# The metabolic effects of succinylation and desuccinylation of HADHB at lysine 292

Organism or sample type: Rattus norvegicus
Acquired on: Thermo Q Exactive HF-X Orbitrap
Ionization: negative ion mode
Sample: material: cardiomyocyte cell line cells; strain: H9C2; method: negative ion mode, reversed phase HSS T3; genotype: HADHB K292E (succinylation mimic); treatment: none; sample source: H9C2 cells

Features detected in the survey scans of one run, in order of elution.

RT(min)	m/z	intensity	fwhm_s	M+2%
6.19	311.1866	8.6e5	8	-
6.19	342.2465	7.4e5	16	-
6.19	438.2982	6.9e5	11	-
6.19	133.0132	6.1e5	13	-
6.19	760.5184	6.1e5	10	-
6.19	91.0207	5.5e5	8	-
6.20	496.2688	2.4e6	30	-
6.20	804.5693	1.9e6	14	-
6.20	155.0008	1.7e6	25	-
6.20	739.5394	9.8e5	18	-
6.20	257.0799	6.5e5	5	-
6.20	123.0075	5.2e5	12	-
6.20	219.9571	4.7e5	3	-
6.22	233.1029	4.6e6	5	-
6.22	191.1065	4.1e6	8	-
6.22	473.2192	3.2e6	4	-
6.22	293.1238	3.0e6	5	-
6.22	526.2929	2.8e6	19	-
6.22	299.1856	1.5e6	16	-
6.22	195.8101	1.1e6	16	-
6.22	269.1756	1.1e6	16	-
6.22	461.6825	1.1e6	17	-
6.22	351.1828	9.8e5	17	-
6.22	289.0722	8.2e5	5	-
6.22	824.5739	6.3e5	7	-
6.22	674.5080	5.8e5	14	-
6.22	585.3049	5.5e5	8	-
6.23	763.5922	5.8e6	32	-
6.23	789.6082	2.7e6	30	-
6.23	219.1389	1.5e6	5	-
6.23	787.5975	1.0e6	17	-
6.23	841.5835	9.9e5	27	-
6.23	172.1418	7.6e5	16	-
6.23	745.5564	7.4e5	8	-
6.23	502.2877	6.3e5	6	-
6.23	331.1441	6.0e5	11	-
6.23	343.2852	5.5e5	10	-
6.23	430.1939	5.3e5	4	-
6.23	103.0025	4.7e5	7	-
6.23	542.2875	4.3e5	8	-
6.24	395.2428	3.8e6	4	-
6.24	143.0341	1.1e6	22	-
6.24	277.0902	8.4e5	5	-
6.24	145.0861	6.3e5	13	-
6.24	761.4987	5.6e5	10	-
6.24	339.2180	4.5e5	4	-
6.25	200.0107	3.3e6	5	-
6.25	301.1598	2.5e6	7	-
6.25	202.0085	1.3e6	4	-
6.25	474.6875	1.1e6	17	-
6.25	215.1287	1.0e6	9	-
6.25	243.0095	9.0e5	34	-
6.25	291.1238	8.2e5	5	-
6.25	431.2199	6.8e5	5	-
6.25	141.0910	5.2e5	10	-
6.25	864.5712	5.1e5	7	-
6.27	307.1552	2.4e6	8	-
6.27	283.1908	2.1e6	24	-
6.27	253.0746	1.5e6	4	-
6.27	601.3216	1.3e6	8	-
6.27	847.6311	1.2e6	6	-
6.27	805.5773	1.1e6	26	-
6.27	725.5351	1.1e6	11	-
6.27	257.1218	9.8e5	4	-
6.27	255.1227	7.5e5	4	-
6.27	201.9565	7.2e5	13	-
6.27	99.0439	6.9e5	17	-
6.27	297.1702	5.4e5	7	-
6.27	271.1913	5.3e5	5	-
6.27	484.2746	4.7e5	9	-
6.28	247.1701	3.6e6	5	-
6.28	793.5785	2.4e6	28	-
6.28	279.1591	1.7e6	5	-
6.28	621.3005	1.5e6	29	-
6.28	325.1791	1.3e6	16	-
6.28	794.5482	1.2e6	15	-
6.28	869.6009	1.0e6	4	-
6.28	806.5847	1.0e6	27	-
6.28	830.5928	9.9e5	16	-
6.28	727.5429	6.5e5	11	-
6.28	127.0753	5.8e5	8	-
6.29	223.1330	3.8e6	8	-
6.29	315.2542	2.9e6	16	-
6.29	394.3043	1.9e6	5	-
6.29	248.0798	1.7e6	34	-
6.29	209.1182	1.4e6	10	-
6.29	843.5922	1.3e6	31	-
6.29	768.5405	1.2e6	14	-
6.29	279.0904	1.1e6	3	-
6.29	210.0761	9.3e5	8	-
6.29	570.2847	8.7e5	18	-
6.29	528.3087	8.0e5	10	-
6.29	197.1539	7.1e5	4	-
6.29	698.5157	6.4e5	13	-
6.29	312.2251	6.0e5	5	-
6.30	369.2027	2.8e6	19	-
6.30	598.3098	1.3e6	28	-
6.30	767.5358	1.2e6	15	-
6.30	886.5551	9.9e5	12	-
6.30	269.1388	9.5e5	7	-
6.30	718.5369	6.2e5	6	-
6.30	476.2783	5.1e5	5	-
6.32	343.2128	2.9e6	11	-
6.32	373.0438	2.7e6	14	-
6.32	701.5379	8.2e5	4	-
6.32	697.3577	6.2e5	9	-
6.32	477.3130	6.0e5	3	-
6.32	852.6070	5.1e5	10	-
6.33	737.5378	2.4e6	31	-
6.33	870.6203	1.1e6	8	-
6.33	98.0236	5.8e5	15	-
6.33	144.0654	4.2e5	7	-
6.34	217.0865	2.9e6	5	-
6.34	243.1956	2.5e6	7	-
6.34	219.1022	2.5e6	6	-
6.34	201.1484	2.0e6	13	-
6.34	247.0971	2.0e6	4	-
6.34	429.1916	1.9e6	11	-
6.34	467.0642	1.5e6	12	-
6.35	139.0392	4.5e6	5	-
6.35	424.2478	2.3e6	7	-
6.35	375.0229	2.0e6	10	-
6.35	111.0803	1.5e6	5	-
6.35	109.0646	1.1e6	4	-
6.35	378.2413	1.0e6	4	-
6.35	447.0644	8.0e5	4	-
6.35	125.0961	7.3e5	8	-
6.37	452.2763	5.1e6	6	-
6.37	465.1677	3.6e6	7	37
6.37	883.5304	1.7e6	28	-
6.37	743.5397	1.6e6	31	-
6.37	101.0597	1.4e6	16	-
6.37	243.1600	1.3e6	10	-
6.37	376.0238	1.2e6	6	-
6.37	96.9722	9.2e5	8	-
6.37	208.1336	7.9e5	4	-
6.37	89.0266	6.4e5	16	-
6.37	104.0342	6.2e5	21	-
6.38	816.5765	6.0e6	31	-
6.38	242.1440	5.9e6	6	-
6.38	227.1640	5.2e6	13	-
6.38	220.1626	4.5e6	6	-
6.38	159.1349	3.7e6	4	-
6.38	179.1072	2.8e6	5	-
6.38	778.5629	2.5e6	28	-
6.38	337.1651	1.8e6	5	-
6.38	550.3131	1.5e6	8	-
6.38	357.0129	1.4e6	10	-
6.38	869.6009	1.2e6	10	-
6.38	834.5256	1.1e6	20	-
6.38	151.0613	1.1e6	25	-
6.38	287.2221	1.0e6	7	-
6.38	144.9906	8.1e5	8	-
6.38	190.9476	7.0e5	7	-
6.39	764.5385	5.9e6	31	-
6.39	791.5626	5.5e6	28	-
6.39	571.3259	4.2e6	4	-
6.39	868.6103	3.2e6	28	-
6.39	465.3169	3.2e6	34	-
6.39	866.5945	2.5e6	27	-
6.39	744.5524	2.4e6	25	-
6.39	885.5499	2.0e6	34	-
6.39	832.6009	1.9e6	11	-
6.39	227.2008	1.8e6	10	-
6.39	481.3122	1.8e6	33	-
6.39	701.5279	1.6e6	10	-
6.39	762.5149	1.6e6	22	-
6.39	857.5189	1.4e6	32	-
6.39	435.0012	1.2e6	12	-
6.39	159.6107	1.1e6	4	-
6.39	638.1444	1.1e6	14	-
6.39	160.6742	1.1e6	3	-
6.39	450.2961	1.1e6	14	-
6.39	152.0341	1.0e6	28	-
6.39	764.6101	9.8e5	7	-
6.39	826.5984	9.4e5	27	-
6.39	171.0655	8.6e5	15	-
6.40	844.6077	6.0e6	29	46
6.40	792.5714	5.6e6	28	-
6.40	217.1429	3.1e6	6	-
6.40	716.5249	3.1e6	31	-
6.40	233.1171	2.9e6	7	-
6.40	271.1908	2.9e6	7	-
6.40	788.5350	1.6e6	25	-
6.40	337.1319	1.4e6	4	-
6.40	492.3465	1.2e6	13	-
6.40	361.0459	1.1e6	3	-
6.40	771.5110	1.1e6	4	-
6.40	146.0448	9.9e5	24	-
6.40	315.0570	9.7e5	14	-
6.40	689.5555	9.1e5	31	-
6.42	817.5771	3.6e6	29	-
6.42	842.5957	2.6e6	30	-
6.42	451.1680	2.1e6	5	-
6.42	726.5432	1.8e6	25	-
6.42	767.5357	1.5e6	13	-
6.42	636.1503	1.5e6	7	-
6.42	360.0473	1.5e6	5	-
6.42	160.1657	1.2e6	4	-
6.42	205.1230	1.1e6	9	-
